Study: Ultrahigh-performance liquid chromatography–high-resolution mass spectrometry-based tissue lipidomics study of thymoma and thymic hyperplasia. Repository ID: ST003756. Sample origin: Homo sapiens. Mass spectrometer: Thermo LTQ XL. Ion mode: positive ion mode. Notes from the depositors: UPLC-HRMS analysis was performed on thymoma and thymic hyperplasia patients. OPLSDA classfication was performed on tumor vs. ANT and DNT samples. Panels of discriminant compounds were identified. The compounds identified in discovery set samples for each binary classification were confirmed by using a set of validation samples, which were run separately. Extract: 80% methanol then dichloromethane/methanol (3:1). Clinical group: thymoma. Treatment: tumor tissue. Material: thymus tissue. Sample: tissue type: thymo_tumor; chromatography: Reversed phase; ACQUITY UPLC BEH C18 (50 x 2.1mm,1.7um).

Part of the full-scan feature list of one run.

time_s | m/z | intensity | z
479 | 223.148 | 5.8e3 | -
479 | 468.475 | 5.6e3 | -
480 | 614.175 | 9.5e3 | 1
481 | 768.622 | 3.2e4 | 1
481 | 768.655 | 1.1e4 | 1
481 | 768.649 | 1.1e4 | 1
482 | 196.778 | 1.0e4 | -
482 | 884.554 | 8.2e3 | 1
482 | 198.664 | 7.2e3 | -
482 | 807.633 | 6.9e3 | -
482 | 794.516 | 5.8e3 | -
483 | 790.568 | 1.2e4 | 1
483 | 798.613 | 9.1e3 | -
483 | 198.653 | 7.7e3 | -
483 | 187.126 | 5.5e3 | -
484 | 503.294 | 1.2e4 | -
484 | 794.665 | 1.2e4 | 1
484 | 794.715 | 7.9e3 | -
484 | 192.150 | 7.1e3 | -
484 | 661.641 | 6.2e3 | -
484 | 795.667 | 6.1e3 | -
484 | 794.474 | 5.7e3 | -
485 | 768.537 | 8.6e3 | 1
486 | 768.637 | 1.5e4 | 1
486 | 768.664 | 1.2e4 | -
486 | 702.586 | 1.1e4 | -
486 | 198.654 | 8.9e3 | -
486 | 795.545 | 6.8e3 | -
486 | 795.528 | 6.7e3 | -
486 | 768.718 | 5.8e3 | -
486 | 768.471 | 5.6e3 | -
487 | 502.291 | 5.7e4 | -
487 | 742.573 | 5.3e4 | 1
487 | 768.631 | 1.5e4 | 1
487 | 817.587 | 8.8e3 | -
488 | 910.571 | 1.1e4 | 1
488 | 614.534 | 5.4e3 | 1
489 | 816.584 | 9.3e3 | -
489 | 794.531 | 9.1e3 | 1
489 | 794.687 | 8.7e3 | 1
489 | 794.498 | 7.9e3 | -
489 | 167.012 | 7.1e3 | -
489 | 747.597 | 5.6e3 | 1
490 | 720.579 | 8.5e3 | -
490 | 794.730 | 6.2e3 | 1
490 | 659.591 | 5.0e3 | -
491 | 792.571 | 1.9e4 | 1
492 | 302.305 | 8.0e3 | -
493 | 600.517 | 3.8e4 | -
493 | 572.486 | 1.9e4 | 1
493 | 522.594 | 8.3e3 | 1
494 | 836.633 | 7.2e3 | -
494 | 516.423 | 6.0e3 | -
495 | 198.665 | 8.0e3 | -
495 | 724.560 | 7.1e3 | -
496 | 601.521 | 1.3e4 | -
496 | 811.578 | 1.1e4 | -
496 | 522.522 | 6.3e3 | -
497 | 811.647 | 7.2e3 | -
498 | 810.628 | 2.0e4 | 1
498 | 810.659 | 8.1e3 | -
498 | 834.630 | 6.3e3 | -
498 | 810.713 | 5.3e3 | -
499 | 792.552 | 4.4e4 | 1
499 | 798.598 | 3.7e4 | 1
499 | 860.612 | 2.3e4 | 1
499 | 594.580 | 2.0e4 | 1
499 | 116.106 | 1.2e4 | -
499 | 811.559 | 7.5e3 | -
499 | 753.551 | 5.4e3 | -
500 | 832.578 | 7.7e3 | 1
501 | 685.609 | 7.7e4 | 1
501 | 746.506 | 7.6e3 | -
501 | 198.661 | 6.3e3 | -
501 | 202.652 | 5.8e3 | -
502 | 810.542 | 7.0e3 | -
504 | 604.579 | 1.9e4 | 1
504 | 196.774 | 1.2e4 | -
504 | 926.567 | 5.4e3 | -
505 | 269.283 | 2.7e4 | 1
505 | 137.045 | 1.1e4 | -
505 | 721.503 | 6.7e3 | -
505 | 930.602 | 6.0e3 | 1
505 | 659.617 | 5.9e3 | -
506 | 311.330 | 4.6e4 | 1
506 | 754.536 | 4.2e4 | 1
506 | 709.482 | 1.4e4 | -
506 | 810.554 | 1.3e4 | -
506 | 685.433 | 1.1e4 | 1
506 | 607.370 | 1.1e4 | -
506 | 267.982 | 1.1e4 | -
506 | 429.262 | 6.0e3 | -
507 | 764.571 | 3.5e4 | 1
507 | 196.776 | 1.6e4 | -
507 | 807.613 | 1.2e4 | -
507 | 607.378 | 9.4e3 | -
507 | 495.240 | 8.7e3 | -
507 | 839.622 | 8.6e3 | -
507 | 198.670 | 7.5e3 | -
507 | 732.492 | 7.3e3 | -
507 | 780.551 | 6.8e3 | 1
507 | 722.523 | 6.6e3 | -
507 | 667.570 | 6.1e3 | -
507 | 552.299 | 5.7e3 | -
507 | 725.550 | 5.1e3 | -
507 | 965.835 | 5.1e3 | -
508 | 777.567 | 7.5e3 | -
508 | 495.225 | 6.5e3 | -
509 | 708.482 | 2.5e4 | -
509 | 152.331 | 2.2e4 | -
509 | 152.443 | 1.9e4 | -
509 | 863.632 | 1.6e4 | -
509 | 680.455 | 1.6e4 | 1
509 | 680.517 | 9.2e3 | -
509 | 780.586 | 7.3e3 | -
509 | 177.130 | 6.8e3 | -
509 | 681.503 | 6.5e3 | -
509 | 774.539 | 6.1e3 | -
509 | 708.400 | 5.2e3 | -
510 | 708.451 | 1.2e4 | 1
510 | 734.524 | 9.6e3 | -
510 | 775.551 | 8.0e3 | -
510 | 680.425 | 7.6e3 | -
510 | 708.579 | 7.3e3 | -
510 | 773.535 | 7.3e3 | -
510 | 808.617 | 5.9e3 | 1
510 | 100.735 | 5.6e3 | -
510 | 680.533 | 5.3e3 | -
510 | 708.613 | 5.1e3 | -
511 | 666.566 | 1.3e4 | -
511 | 731.488 | 1.2e4 | -
511 | 280.162 | 7.1e3 | -
511 | 212.149 | 7.0e3 | -
511 | 265.008 | 6.6e3 | -
511 | 836.592 | 6.1e3 | -
512 | 708.492 | 3.2e4 | 1
512 | 551.302 | 1.2e4 | 1
512 | 708.465 | 1.0e4 | -
512 | 864.635 | 5.7e3 | -
512 | 429.251 | 5.6e3 | -
513 | 862.629 | 3.2e4 | -
513 | 658.538 | 2.1e4 | 1
513 | 686.569 | 2.0e4 | 1
513 | 198.667 | 7.9e3 | -
513 | 792.587 | 7.1e3 | 1
513 | 934.634 | 6.5e3 | -
513 | 608.369 | 6.5e3 | 1
513 | 143.154 | 5.7e3 | -
514 | 238.094 | 9.6e3 | -
514 | 186.043 | 8.7e3 | -
514 | 607.362 | 7.1e3 | -
514 | 151.096 | 6.9e3 | -
514 | 550.625 | 5.7e3 | -
514 | 134.986 | 5.2e3 | -
515 | 103.122 | 7.2e3 | -
515 | 711.622 | 6.5e3 | -
516 | 118.086 | 8.1e4 | -
516 | 311.013 | 5.8e4 | -
516 | 111.091 | 3.3e4 | -
516 | 719.603 | 2.5e4 | 1
516 | 330.336 | 1.6e4 | 1
516 | 384.934 | 7.0e3 | -
516 | 551.292 | 6.9e3 | -
516 | 221.060 | 5.5e3 | -
517 | 174.160 | 7.6e4 | -
517 | 113.107 | 6.2e4 | -
517 | 115.122 | 3.6e4 | -
517 | 250.956 | 2.7e4 | -
517 | 358.367 | 1.8e4 | -
517 | 130.158 | 1.5e4 | -
517 | 139.122 | 1.3e4 | -
517 | 103.130 | 1.3e4 | -
517 | 110.059 | 1.2e4 | -
517 | 141.113 | 7.5e3 | -
517 | 172.133 | 5.3e3 | -
518 | 145.169 | 5.0e4 | -
518 | 171.149 | 3.3e4 | 1
518 | 116.143 | 3.1e4 | -
518 | 117.138 | 2.1e4 | -
518 | 104.070 | 1.9e4 | -
518 | 125.107 | 1.5e4 | -
518 | 184.180 | 6.0e3 | -
519 | 436.341 | 3.0e4 | -
519 | 636.576 | 1.4e4 | 1
519 | 104.106 | 1.3e4 | -
519 | 324.216 | 9.0e3 | -
520 | 794.567 | 8.2e3 | -
521 | 130.086 | 1.2e4 | -
522 | 776.555 | 2.0e4 | 1
522 | 1121.086 | 9.4e3 | 1
522 | 611.607 | 5.1e3 | 1
523 | 520.507 | 6.5e4 | 1
523 | 726.544 | 2.9e4 | 1
523 | 1076.028 | 2.2e4 | 1
523 | 196.779 | 1.2e4 | -
523 | 144.101 | 1.1e4 | -
523 | 560.499 | 9.2e3 | -
524 | 752.557 | 7.0e4 | 1
524 | 846.634 | 7.9e3 | -
526 | 734.470 | 2.1e4 | 1
